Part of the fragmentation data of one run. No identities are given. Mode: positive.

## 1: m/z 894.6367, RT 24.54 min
116.0610:63, 296.2281:76, 379.1949:60, 387.3115:63, 394.2299:71, 441.1969:100, 448.2914:59, 484.3385:63, 511.3122:81, 512.2757:67, 527.8481:76, 571.4529:57, 575.3418:71, 584.2048:65, 776.2856:75, 821.5643:75, 845.6391:76, 879.4564:70

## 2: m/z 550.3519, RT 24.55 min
95.0807:23, 105.0576:31, 171.0776:19, 299.2566:36, 324.3237:18, 339.2522:36, 347.1622:46, 348.1528:20, 355.2518:25, 414.3023:100, 415.2980:54, 439.2927:18, 516.3900:24, 535.2975:21, 547.3501:24, 548.2666:27, 548.3936:30, 548.5510:19

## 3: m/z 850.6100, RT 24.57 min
313.2074:35, 353.1801:46, 373.2793:50, 377.1218:35, 388.1707:35, 405.1796:37, 412.2765:54, 439.2419:41, 441.2396:42, 442.2622:58, 464.3093:46, 479.2465:56, 498.2240:50, 527.3484:46, 833.5505:42, 834.5767:100, 835.5898:89, 838.5458:36

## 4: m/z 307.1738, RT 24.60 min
105.0682:100, 106.0720:52, 107.0741:31, 114.1307:10, 121.0481:24, 153.0569:20, 179.0731:11, 194.1322:24, 233.2536:14, 260.0185:9, 271.1414:26, 279.1924:17, 288.1843:29, 289.2039:32, 290.2254:38, 291.2251:20, 305.2470:20, 307.1753:8

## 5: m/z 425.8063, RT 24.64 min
270.0388:6, 276.1731:6, 291.2067:6, 293.2316:7, 309.1823:6, 317.2268:5, 321.2401:6, 324.3305:100, 325.3155:16, 336.2130:6, 353.3116:6, 355.2711:9, 382.2802:6, 391.2706:7, 409.3528:6, 410.3257:7, 423.2945:29, 424.2791:10

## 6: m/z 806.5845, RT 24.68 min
309.1910:3, 336.0263:2, 353.2157:3, 405.2739:2, 407.2291:2, 409.1742:2, 423.2905:10, 424.2686:3, 485.2850:3, 511.2871:4, 512.1422:2, 512.3961:2, 573.3572:2, 789.5655:22, 789.8578:2, 790.5596:20, 791.5684:5, 806.5844:100

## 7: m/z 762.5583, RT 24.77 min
285.2445:2, 287.2577:4, 309.1792:1, 319.2271:2, 353.2056:2, 365.2090:3, 397.2489:1, 407.2483:1, 414.2920:1, 441.2728:2, 465.2795:2, 529.3413:1, 591.3425:2, 745.5302:20, 746.5232:9, 747.5295:3, 760.5042:2, 762.5548:100

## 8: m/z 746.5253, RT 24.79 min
297.2396:4, 309.1895:5, 319.2222:4, 346.2958:5, 353.2089:7, 359.2830:5, 366.2123:5, 367.2591:4, 377.2714:4, 405.1836:4, 418.3325:4, 449.3718:39, 450.3585:10, 451.2924:9, 729.4948:40, 730.5035:12, 744.5255:10, 746.5246:100

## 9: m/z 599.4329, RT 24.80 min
100.0715:12, 319.2189:32, 355.2500:16, 359.1945:14, 367.3105:12, 374.2854:12, 383.3211:18, 384.3272:27, 393.2862:16, 511.3859:17, 511.5313:13, 571.4437:33, 581.4223:88, 582.4255:40, 583.4358:20, 584.4788:14, 597.4174:16, 599.4241:100

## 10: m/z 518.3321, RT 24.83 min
97.9996:4, 107.0853:8, 109.0951:5, 119.0823:7, 126.0351:30, 482.3027:55, 483.3165:17, 500.3165:100, 500.4914:7, 501.3226:27, 502.3213:10, 515.3781:5, 516.2297:5, 516.3815:6, 518.3250:59

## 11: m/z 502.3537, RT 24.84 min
93.0617:10, 105.0659:100, 121.0596:9, 273.2253:7, 277.2028:7, 291.2201:27, 292.2239:6, 311.2054:7, 326.1731:8, 331.1957:6, 346.3490:6, 387.0109:6, 405.3917:6, 441.3236:8, 447.2806:7, 451.3327:6, 466.3760:10, 500.3098:12

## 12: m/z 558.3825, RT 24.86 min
105.0658:5, 111.0419:5, 277.1946:5, 278.2024:5, 287.1817:4, 316.1939:6, 350.1749:4, 353.2092:5, 355.2585:100, 356.2683:27, 357.2584:6, 373.2702:19, 421.2658:5, 505.3275:7, 511.3215:5, 555.3845:5, 556.3180:6, 556.4630:5

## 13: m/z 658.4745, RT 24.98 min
149.0175:4, 271.2206:9, 279.1421:6, 309.1948:7, 315.2648:4, 353.2175:6, 359.2752:11, 359.3967:3, 381.0894:3, 383.2003:17, 384.1971:5, 471.3320:4, 622.4353:3, 641.4472:58, 642.4362:29, 643.4561:6, 656.4890:9, 658.4696:100

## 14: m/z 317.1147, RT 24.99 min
95.0810:24, 96.0897:9, 105.0661:29, 108.0334:17, 109.1014:21, 110.0528:21, 262.0451:5, 268.1208:12, 269.2140:14, 271.1927:16, 273.2400:25, 274.1963:26, 280.2234:100, 290.2411:6, 299.0672:14, 299.2268:13, 300.2220:20, 301.1918:26

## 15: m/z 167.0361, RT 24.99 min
60.8998:11, 103.0407:23, 104.0525:14, 105.0853:34, 106.0682:100, 107.0739:18, 120.1008:12

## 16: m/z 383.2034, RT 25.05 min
103.0519:7, 105.0663:76, 106.0697:5, 327.1462:7, 383.2044:100

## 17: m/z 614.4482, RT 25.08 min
133.0817:6, 227.2039:9, 271.2283:5, 301.1462:6, 313.2092:15, 315.2627:6, 327.2036:6, 337.2294:5, 339.2044:4, 343.1287:5, 359.2791:14, 415.2382:5, 531.3643:5, 597.4142:88, 598.4160:38, 599.4077:7, 612.3799:9, 614.4438:100

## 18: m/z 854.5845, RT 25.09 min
91.0583:18, 301.1538:26, 306.2051:23, 307.1292:19, 423.2879:42, 441.0121:22, 441.2821:23, 460.3742:28, 473.3502:23, 482.2754:18, 531.3532:30, 539.3559:18, 579.5233:18, 703.3314:18, 753.3434:27, 794.5300:18, 838.5880:100, 839.5655:76

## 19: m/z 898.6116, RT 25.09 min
265.1896:53, 289.0752:51, 292.2238:59, 347.2015:52, 349.2673:49, 355.2426:58, 367.2374:48, 382.2125:52, 385.1955:64, 392.3037:100, 393.3138:48, 436.0673:46, 454.2644:75, 523.3603:55, 617.2352:55, 617.3926:52, 642.3978:47, 866.5770:85

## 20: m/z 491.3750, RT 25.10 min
105.0723:5, 271.2121:4, 301.1403:100, 302.1369:30, 337.2463:16, 343.1569:6, 455.3203:7, 489.2921:7

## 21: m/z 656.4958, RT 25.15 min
294.1440:14, 319.2302:14, 335.1842:12, 357.1794:46, 358.1906:38, 359.1728:25, 360.1432:11, 361.1678:11, 363.2455:20, 407.3147:10, 540.3154:11, 638.3745:10, 639.4604:31, 640.4636:11, 642.4741:13, 654.4333:11, 654.5414:15, 656.4971:100

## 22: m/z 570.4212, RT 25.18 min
95.0797:13, 133.0860:8, 227.2049:10, 271.2275:16, 273.0892:5, 279.1663:5, 315.2515:8, 327.1967:6, 359.2755:16, 371.2227:8, 509.3798:6, 532.3550:5, 553.3953:100, 554.4045:43, 555.4022:11, 556.3899:7, 568.3651:5, 570.4144:49

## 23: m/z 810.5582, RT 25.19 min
291.2216:5, 292.2366:3, 309.1966:3, 319.2322:4, 353.2354:5, 355.2661:2, 365.1308:2, 369.2484:2, 397.2440:3, 515.3202:4, 517.2065:4, 517.4069:2, 743.5219:2, 793.5474:17, 794.5399:23, 795.5325:7, 797.5555:4, 810.5516:100

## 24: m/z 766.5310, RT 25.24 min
291.2309:5, 292.2378:2, 297.2398:2, 319.2313:4, 335.2478:2, 353.2169:1, 467.3240:2, 469.2751:2, 470.3161:1, 471.2470:2, 472.2927:2, 577.5126:4, 578.5328:2, 747.4662:2, 749.5015:24, 750.5040:9, 751.5217:3, 766.5287:100

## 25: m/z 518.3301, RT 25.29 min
99.0194:5, 126.0350:23, 482.3060:60, 483.3131:20, 484.3117:5, 500.3175:83, 501.3174:34, 502.3218:11, 518.3268:100

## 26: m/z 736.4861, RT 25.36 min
103.0327:12, 291.2237:4, 295.2259:5, 319.2289:9, 335.2476:4, 341.1921:4, 371.2911:5, 423.2874:4, 437.2924:8, 439.2836:8, 441.1367:7, 442.1372:5, 443.2285:9, 563.4930:5, 593.3037:4, 719.4426:11, 720.4580:4, 736.4847:100

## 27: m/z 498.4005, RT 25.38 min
133.0819:13, 283.1743:11, 287.2542:20, 288.2578:5, 319.2167:6, 327.1994:61, 328.2039:7, 349.2978:4, 393.3174:5, 437.3439:12, 481.3732:100, 482.3715:26, 483.3698:6, 498.3965:10

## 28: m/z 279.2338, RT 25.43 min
91.0483:28, 93.0633:29, 94.0697:9, 95.0737:39, 97.0579:23, 106.0782:10, 107.0842:44, 109.0962:42, 121.0475:18, 127.1029:10, 136.1152:8, 149.0244:25, 149.1424:11, 150.0116:16, 153.1230:8, 261.2135:24, 262.2182:8, 279.2349:100

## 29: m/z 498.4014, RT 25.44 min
105.0661:4, 133.0903:8, 283.1694:11, 287.2581:19, 327.2021:62, 328.2037:9, 393.3192:8, 437.3491:9, 481.3686:100, 482.3779:29, 483.3854:4, 498.4017:10

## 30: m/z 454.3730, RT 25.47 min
133.0869:10, 283.1720:47, 284.1748:5, 287.2533:6, 317.2106:11, 319.2325:8, 341.2121:5, 349.2905:6, 393.3158:5, 437.3441:100, 438.3475:21

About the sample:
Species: Niallia circulans
Mass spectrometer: micrOTOF-Q II
Preparation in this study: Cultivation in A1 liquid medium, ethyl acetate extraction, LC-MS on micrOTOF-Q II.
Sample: extract: ethyl acetate; material: culture extract; medium: A1 liquid medium
Dataset: Dataset Creation from GNPS Molcular Networking - LOTE03
Repository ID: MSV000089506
